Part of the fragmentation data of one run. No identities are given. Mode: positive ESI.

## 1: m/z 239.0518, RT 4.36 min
- above 50% of base peak: 143.0430
- 15-50%: 84.9585,118.9850,178.8926
- 4-15%: 100.9313,148.9439,179.0169,194.9278,202.9573,206.8882,220.8690,220.9260
- below 4%: 174.9613,176.9597,188.9130

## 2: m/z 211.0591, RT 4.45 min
- above 50% of base peak: 84.9607
- 15-50%: 146.9008,162.9829,172.9335,178.9010,178.9585,211.0578
- 4-15%: 74.9296,76.9283,100.0183,100.9351,118.9257,123.0851,150.9925,166.9426,174.8782,196.9669,209.0941
- below 4%: 136.9908,149.0703,205.0485

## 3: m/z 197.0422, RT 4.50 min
- above 50% of base peak: 197.0417
- 4-15%: 161.9294,164.9223,164.9630,178.8629,178.9053,178.9313,178.9628,180.8907
- below 4%: 132.8855,136.9257,164.9009,165.0123,180.9222

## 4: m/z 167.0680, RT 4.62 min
- above 50% of base peak: 88.9536,120.9536
- 15-50%: 57.9338,70.0060,84.9597,102.9383,102.9935,106.9735,116.9308,118.0138,135.0337,148.9576
- 4-15%: 70.9815,104.9356,121.9331,123.9726,130.9551,134.9562,136.9820,138.9639,139.9212,149.0024

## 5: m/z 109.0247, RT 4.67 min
- above 50% of base peak: 76.9288,109.0243
- 15-50%: 90.9805
- 4-15%: 58.9529,79.0136,107.0079
- below 4%: 100.9336

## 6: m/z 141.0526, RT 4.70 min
- above 50% of base peak: 76.9282
- 15-50%: 68.9803,79.0135,84.9568,99.0467,108.9738,122.9130
- 4-15%: 51.9407,68.9975,94.9578,108.9515,109.0235,118.9613,122.9544,136.9320

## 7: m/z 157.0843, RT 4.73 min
- above 50% of base peak: 66.9818,74.9290,92.9394,157.0846
- 15-50%: 60.9512,76.9266,92.9003,96.9344,96.9633,110.9704,111.0090,123.0049,124.9566,138.9169
- 4-15%: 87.9382,88.9492,97.0084

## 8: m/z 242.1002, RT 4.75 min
- above 50% of base peak: 206.8990,242.1021
- 15-50%: 84.9600,112.0379,153.0499,160.9002,168.9547,194.9078,196.9053,210.9115
- 4-15%: 80.9501,166.0452,184.0814
- below 4%: 153.0742,206.9546

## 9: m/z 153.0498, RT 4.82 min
- above 50% of base peak: 153.0526
- 15-50%: 135.0224
- 4-15%: 88.9555,120.9789,121.0060,121.9794,122.9660,134.9564
- below 4%: 60.0511,76.9288,117.0893,120.9372,121.0407,124.9400,129.9337,134.8833,134.9848,136.9032,138.9650,148.0106

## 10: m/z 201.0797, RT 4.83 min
- above 50% of base peak: 168.9563
- 15-50%: 136.0788,136.9308,182.9373,192.8859
- 4-15%: 80.9479,118.9254,154.9958,183.0224,183.1515,185.8305
- below 4%: 165.0527

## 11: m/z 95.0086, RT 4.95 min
- above 50% of base peak: 95.0074
- 4-15%: 62.9453,64.9971,76.9639,76.9958,92.9915

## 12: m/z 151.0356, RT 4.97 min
- above 50% of base peak: 88.9980,103.0122
- 15-50%: 86.9566,116.9315,133.0245,136.1011
- 4-15%: 95.0876,101.0089,119.0086
- below 4%: 89.0398,103.0541

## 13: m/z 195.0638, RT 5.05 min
- above 50% of base peak: 84.9596
- 15-50%: 110.0851
- 4-15%: 86.9551,118.9427,119.0095,130.9525,132.9553,134.9255,142.9521,144.9235,144.9370,144.9581,147.0255,150.8669,163.0151,170.9502,174.9746,176.8970,176.9129,176.9624,177.0341,195.0627

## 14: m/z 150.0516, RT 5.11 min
- above 50% of base peak: 117.9901,132.0291
- 15-50%: 84.9596,102.9488,115.9570,116.9859,118.0126,119.9872,121.9550,122.0121,133.0271
- 4-15%: 104.9611,106.9437,121.0089,121.9328,122.9815,132.8895,139.9622
- below 4%: 72.9410,89.9405

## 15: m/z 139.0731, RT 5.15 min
- above 50% of base peak: 74.9318,120.9531
- 15-50%: 88.9533
- 4-15%: 68.9805,70.9781,77.0172,89.0167,90.9952,92.9467,100.0293,100.9526,106.9236,106.9578,107.0308,108.9770,116.9272,118.9204,120.9257,121.0036,121.0437,124.9649,139.0734

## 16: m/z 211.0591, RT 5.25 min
- above 50% of base peak: 211.0592
- 4-15%: 178.8808,183.9145,192.9370
- below 4%: 84.9611,164.9677,178.9085,178.9597,180.0577,184.8983,194.9452

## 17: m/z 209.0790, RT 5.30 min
- above 50% of base peak: 60.0454,84.9591,115.0149,128.9404,130.9538,161.0328,171.0356,172.9306,172.9532,209.0803
- 15-50%: 56.9637,69.0326,112.9920,115.9247,144.9365,162.9060,172.9854,173.0419,176.8560,190.9580,191.0538
- 4-15%: 177.0309

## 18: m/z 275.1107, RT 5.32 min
- above 50% of base peak: 275.1118
- 4-15%: 84.9593,121.0248,156.9809,172.0369,182.9360,182.9655,208.9339,214.8826,214.9175,220.8851,224.8801,224.9136,224.9787,229.0768,238.9725,242.9470,257.0367
- below 4%: 129.0128,139.0047,192.9366,196.8923

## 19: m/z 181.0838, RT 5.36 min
- above 50% of base peak: 84.9601,134.9432
- 15-50%: 93.0137,116.9316,121.0744,144.9759,145.0037
- 4-15%: 106.0669,107.0300,116.9741,122.9697,123.0438,130.9624,136.0812,136.9259,144.9582,149.0659,151.9655,160.9564,163.0141,181.0825
- below 4%: 150.9643

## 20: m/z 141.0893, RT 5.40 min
- above 50% of base peak: 141.0895
- 15-50%: 108.9542
- 4-15%: 76.9262,108.9644,110.9923,118.9212,122.9130,123.0053,123.0791
- below 4%: 82.9437,109.0202,131.9418

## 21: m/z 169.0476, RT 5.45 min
- above 50% of base peak: 118.9212,136.9312
- 15-50%: 119.0114,133.0267
- 4-15%: 56.9658,84.9592,89.0002,90.9494,98.9942,101.0086,107.0319,110.0587,110.9920,122.9748,123.0104,125.0256,137.0197,138.9872,150.9136,150.9561,151.0053,169.0482

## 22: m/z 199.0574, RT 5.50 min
- above 50% of base peak: 84.9584,120.9531,166.9604
- 15-50%: 58.0644,90.0137,121.0638,122.9670,134.9409,137.0356,138.9724,150.9618,150.9985,166.9380,166.9949,180.9753
- 4-15%: 68.9807,106.0639,113.0620,116.9347,140.1406,152.9058,180.9454

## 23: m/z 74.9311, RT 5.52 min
- above 50% of base peak: 74.9311
- 15-50%: 75.0017,75.0448
- 4-15%: 75.0634
- below 4%: 74.9736,75.0906,75.2051,75.2421

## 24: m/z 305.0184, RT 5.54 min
- above 50% of base peak: 305.0182
- 4-15%: 259.0144,286.9279
- below 4%: 96.9956,198.9868,215.0206,239.8554,240.8816,240.9032,259.0490,259.0884,262.8897,268.9020,268.9247,270.9511,272.9299,278.8838,286.8315,287.0467,287.1167,287.9236,288.9665

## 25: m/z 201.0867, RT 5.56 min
- above 50% of base peak: 168.9570
- 15-50%: 136.9311,169.0180,182.9361
- 4-15%: 65.0222,80.9485,147.9529,155.0041,157.9222,168.9981,169.0327,176.8975,183.0085,183.0299,185.0054
- below 4%: 126.0003,141.0847,144.9787,157.0417,182.9704

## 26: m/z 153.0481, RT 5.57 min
- above 50% of base peak: 88.9531,104.9597
- 15-50%: 74.9315,78.9879,84.9599,85.9852,90.9934,102.9441,105.0135,107.0272,120.9537,120.9697,121.0061,122.9681,135.0202
- 4-15%: 59.0746,83.9858,93.0105,97.9993,102.9977,134.9433,145.0132

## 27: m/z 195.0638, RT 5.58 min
- above 50% of base peak: 84.9591
- 4-15%: 58.0642,68.9989,89.0596,98.9864,104.9657,130.9503,136.0422,152.9305,163.0119,163.0329,169.0211,176.8981,177.0330
- below 4%: 116.9723,121.0615,175.0198

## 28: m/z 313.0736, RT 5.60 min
- above 50% of base peak: 277.0974
- 15-50%: 189.0443,233.0684
- 4-15%: 145.0176,176.8764,215.0250,220.9116,233.0978
- below 4%: 159.0892

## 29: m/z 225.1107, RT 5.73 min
- above 50% of base peak: 84.9594,225.1110
- 15-50%: 113.9568,160.9397,164.8663,172.9317,178.9508,192.9401,193.0049,193.9622,196.9838,206.9363
- 4-15%: 109.0220,126.9409,131.0437,136.9315,161.9377,162.9017,174.9570,182.9939,188.9132
- below 4%: 163.9108

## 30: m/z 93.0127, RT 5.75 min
- above 50% of base peak: 93.0131
- 15-50%: 75.0028
- 4-15%: 60.9499,84.9558
- below 4%: 63.0030,90.9947

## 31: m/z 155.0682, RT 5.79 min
- above 50% of base peak: 95.0090
- 15-50%: 90.9044,106.9533,121.0067,124.9650,136.9072,136.9330
- 4-15%: 74.9284,75.0007,77.0159,84.9571,90.9794,92.9922,105.0020,118.9184,118.9640,123.0029,123.0405,134.8938
- below 4%: 60.9865,107.9383

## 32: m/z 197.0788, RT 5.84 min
- above 50% of base peak: 58.0642,84.9599,136.9305,146.9593,178.9766,197.0788
- 15-50%: 61.0397,70.9807,98.9841,117.9368,120.9767,134.9202,140.9169,146.9181,147.0398,148.9088,161.0208,163.0636,164.9561,178.9046,178.9317,179.0342

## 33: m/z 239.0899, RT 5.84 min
- above 50% of base peak: 239.0882
- 15-50%: 89.0597,104.9936,132.9288,192.9641,220.8618
- 4-15%: 84.9601,118.9875,134.8922,155.0003,174.9482,188.9097,188.9413,193.9622,206.9928,224.9261
- below 4%: 86.9568,143.0404,165.9914,172.0270,220.9399,231.9900

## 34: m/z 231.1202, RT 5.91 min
- above 50% of base peak: 231.1210
- 15-50%: 84.9587,150.9598,166.9576,168.9833,182.9380,198.9423
- 4-15%: 58.0653,74.9315,86.0927,86.9568,98.9724,100.0728,133.0245,138.9317,150.9298,153.0226,168.9427,180.9181,180.9728,212.9464
- below 4%: 186.9025

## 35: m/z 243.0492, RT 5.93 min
- above 50% of base peak: 84.9584,124.9564,168.9612,192.9320,215.1229,243.0490
- 15-50%: 85.9455,152.9096,166.9402,178.9501,182.9627,188.9323,192.9559,196.9559,198.9507,206.9287,211.0941,214.9953,224.9097
- 4-15%: 140.9593,177.9296,210.9675

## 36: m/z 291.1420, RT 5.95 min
- above 50% of base peak: 259.1148
- 15-50%: 84.9594,291.1404
- 4-15%: 143.0827,176.9495,190.9280,194.8610,195.0281,203.9375,213.8611,222.9149,225.0017,226.9022,226.9486,227.1263,241.8707,245.0270,254.9180,256.8931,260.1193,264.8323,272.8811

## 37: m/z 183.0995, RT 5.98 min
- above 50% of base peak: 136.9311,183.0997
- 15-50%: 132.9023,136.9795,151.0336,165.0517,173.9300
- 4-15%: 84.9564,113.0256,136.9074,150.9084,150.9239,150.9441,150.9919,165.0200,165.1301
- below 4%: 76.9267,150.9681

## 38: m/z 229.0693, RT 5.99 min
- above 50% of base peak: 86.0966,101.0587,121.0980,143.1079,178.9281,178.9763,210.8896,210.9545,211.0003,229.0685
- 15-50%: 136.9303,161.1104,162.9805,164.8997,178.8824,178.9087,180.9926,182.9952,185.0099,190.9403,197.1693,200.8903

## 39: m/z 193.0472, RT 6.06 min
- above 50% of base peak: 84.9594,103.0168
- 15-50%: 68.9808,83.0836,93.0118,119.0111,128.9661,129.0234,132.9854,135.9526,147.0021,156.9653,160.9836,174.9776,175.8730
- 4-15%: 114.9701,131.0096,136.0721,142.9902,150.9318,174.9997,186.8265

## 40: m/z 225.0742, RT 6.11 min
- above 50% of base peak: 84.9604,225.0734
- 15-50%: 160.9408,168.1333,192.9362,206.9517
- 4-15%: 104.9941,147.0884,148.9510,156.9516,161.0280,162.9957,170.9352,176.9625,178.9140,188.9025,188.9451
- below 4%: 85.0057,207.0188

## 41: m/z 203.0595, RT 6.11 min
- above 50% of base peak: 170.9903,185.0061,203.0588
- 15-50%: 152.9782
- 4-15%: 56.9629,128.9846,134.9370,142.9148,157.0187,166.9923,170.9173,185.1166,193.8844
- below 4%: 82.9447,83.0203,184.9699

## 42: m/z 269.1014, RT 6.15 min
- above 50% of base peak: 160.9007,193.9694,200.9331,204.8891,207.0980,218.9321,232.8761
- 15-50%: 84.9604,137.0644,154.9706,190.9422,192.9373,194.9035,205.9055,206.8995,218.8783,218.9701,232.8982,232.9517,233.0870,236.9368,250.9089

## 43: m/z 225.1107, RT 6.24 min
- above 50% of base peak: 225.1107
- 15-50%: 84.9597,192.9385,207.0970
- 4-15%: 86.9524,88.9540,114.0896,162.8992,162.9123,206.8802,206.9724
- below 4%: 112.9633,146.9265,148.9426,148.9759,151.9288,160.9442,174.8708,174.9656,199.8833,206.9388

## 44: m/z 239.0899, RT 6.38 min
- above 50% of base peak: 84.9593,143.0405,156.9579,160.9383,179.0690,192.9603,202.9418
- 15-50%: 58.9590,103.0518,121.0307,121.0609,129.0255,145.0094,174.9287,174.9535,177.8843,185.8984,188.9116,188.9422,189.0031,203.0533,220.9285

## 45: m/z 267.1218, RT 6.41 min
- above 50% of base peak: 179.1040,267.1198
- 15-50%: 188.9679,194.9098,198.9296,203.9237,209.0758,216.9045,220.8847,221.1134,234.9043,241.8508
- 4-15%: 132.8820,133.0264,176.8923,199.0653,203.1049,216.9415,217.9037,224.1184,230.9567,249.1157

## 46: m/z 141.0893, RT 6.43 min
- above 50% of base peak: 58.9689,92.9889
- 15-50%: 55.0538,111.0440,122.9440,122.9914
- 4-15%: 76.9289,89.0204,95.0098

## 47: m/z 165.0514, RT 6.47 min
- above 50% of base peak: 56.9416,86.9521,88.9139,88.9677,100.9317,103.0147,132.9026
- 15-50%: 57.0683,88.9985,93.0025,101.0064,102.9476,102.9699,117.0284,119.0069,123.0802,132.9844,133.0259,135.0579,136.9243,146.9607,147.0035

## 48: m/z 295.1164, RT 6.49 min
- above 50% of base peak: 136.0764,207.0998,295.1154
- 15-50%: 101.0583,113.1058,226.9645,227.0375,230.9609,244.9117,276.9185
- 4-15%: 87.9787,111.0030,125.0798,162.9433,177.0531,180.8990,226.8264,230.8705,249.1062,250.8957,258.9402,260.9780

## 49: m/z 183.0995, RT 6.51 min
- above 50% of base peak: 118.9200,136.9336,164.9421
- 15-50%: 68.9811,84.9595,103.0138,105.0013,108.9641,150.9478
- 4-15%: 110.9920,131.0822,132.8975,154.9439,164.8703,183.0976
- below 4%: 134.0256

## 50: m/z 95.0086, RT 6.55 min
- above 50% of base peak: 95.0084
- 15-50%: 92.9921
- 4-15%: 62.9479,75.0006,76.9977
- below 4%: 82.9659,93.0150

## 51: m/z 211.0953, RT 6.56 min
- above 50% of base peak: 84.9600,211.0948
- 15-50%: 68.9810,69.0674,102.9682,121.0286,137.9274,138.9506,146.9585,164.9632,167.0374,174.8744,192.9387,193.0769
- 4-15%: 80.9466,132.9065,134.9729,164.9833,166.9513,178.8806,178.9657,192.9849

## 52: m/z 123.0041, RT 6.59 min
- above 50% of base peak: 58.9534,90.9035
- 15-50%: 76.9977,90.9801
- 4-15%: 56.9655,62.9789,64.9970,72.9886,76.9268,88.9494,95.0069,104.9590,116.9280,120.9138
- below 4%: 60.9485,86.9514,94.9765

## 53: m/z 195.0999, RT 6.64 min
- above 50% of base peak: 84.9598
- 15-50%: 137.9304,195.1007
- 4-15%: 60.9885,80.9431,116.9762,118.9463,119.0083,130.9678,132.9496,135.0414,136.0461,142.9445,144.9261,148.9565,149.0047,156.9567,174.8791,177.0267,177.1485
- below 4%: 132.9367,174.9708

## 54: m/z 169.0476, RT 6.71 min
- above 50% of base peak: 136.9320,169.0470
- 15-50%: 151.0350
- 4-15%: 68.9838,107.0841,137.0175,141.0019,145.9016,152.9523
- below 4%: 84.9591,119.0070,133.0220,133.0372,136.9759,141.9297,150.9930

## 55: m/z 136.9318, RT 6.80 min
- above 50% of base peak: 136.9315
- 4-15%: 84.9626,88.9978,90.9502,101.0094,105.0051,106.9769,119.0067
- below 4%: 94.9589,119.0561,119.1244,120.8831

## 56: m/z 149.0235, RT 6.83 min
- above 50% of base peak: 116.9864
- 15-50%: 84.9598,149.0231
- 4-15%: 121.0084

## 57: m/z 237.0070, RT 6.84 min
- above 50% of base peak: 56.9650
- 15-50%: 84.9604,117.0010,128.9573,160.9916,204.9839,218.9731
- 4-15%: 60.9846,68.9804,86.9553,120.9206,131.0152,148.0136,149.0583,149.9474,156.9701,160.8968,161.0373,190.9451,191.0665,211.8628,218.9338

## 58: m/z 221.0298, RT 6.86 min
- above 50% of base peak: 80.9497,84.9607,113.9898,158.9933,163.0894,173.9763,174.9942,202.9125,202.9565
- 15-50%: 56.9653,90.9784,114.9228,117.0182,120.9540,135.0140,141.9423,144.9192,170.9444,174.8779,176.1079,188.9035,219.0107

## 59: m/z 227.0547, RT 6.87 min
- above 50% of base peak: 194.9344,227.0555
- 15-50%: 167.0329,194.8619,217.9178
- 4-15%: 84.9587,166.0541,180.9484,180.9729,190.9336,197.8823
- below 4%: 126.9993,195.1589,209.0079

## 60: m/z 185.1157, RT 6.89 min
- above 50% of base peak: 122.9691,136.9845,152.9797
- 15-50%: 91.0561,95.0487,109.0101,109.0639,120.9558,135.0187,166.9303,166.9955
- 4-15%: 90.9756,97.0655,104.9587,105.0083,106.9696,121.0003,134.9397,148.9573,152.9064,154.8668,167.0456

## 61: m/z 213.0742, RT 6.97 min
- above 50% of base peak: 84.9601,99.0424,134.9420,180.9787
- 15-50%: 113.0598,163.0122,167.0182,180.8854,180.9167,194.9070,213.0745
- 4-15%: 116.9309,133.9090,135.0373,162.9342,168.1173,176.9498,177.0941

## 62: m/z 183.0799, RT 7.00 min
- above 50% of base peak: 161.0661,183.0816
- 15-50%: 108.0331,119.0105,136.9311,139.0545,145.0174
- 4-15%: 56.9653,84.9574,95.0262,100.9919,117.0419,118.9187,124.9038,130.0433,130.9537,132.8911,134.9212,152.0581,165.0077
- below 4%: 148.0876,164.9418

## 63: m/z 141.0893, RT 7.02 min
- above 50% of base peak: 76.9286
- 15-50%: 64.9981,68.9626,70.9834,76.9968,79.0121,91.9598,92.9909,95.0049,96.9271,109.0236,122.9495
- 4-15%: 57.0678,89.0178,108.9733,130.9059

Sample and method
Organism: Mus musculus
Instrument: 6545 Q-TOF LC/MS
Latitude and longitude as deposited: 40.00 N, 83.02 W
Extract: chloroform-methanol-water (1:3:1)
Material: bronchoalveolar lavage fluid
Treatment: sham
Health: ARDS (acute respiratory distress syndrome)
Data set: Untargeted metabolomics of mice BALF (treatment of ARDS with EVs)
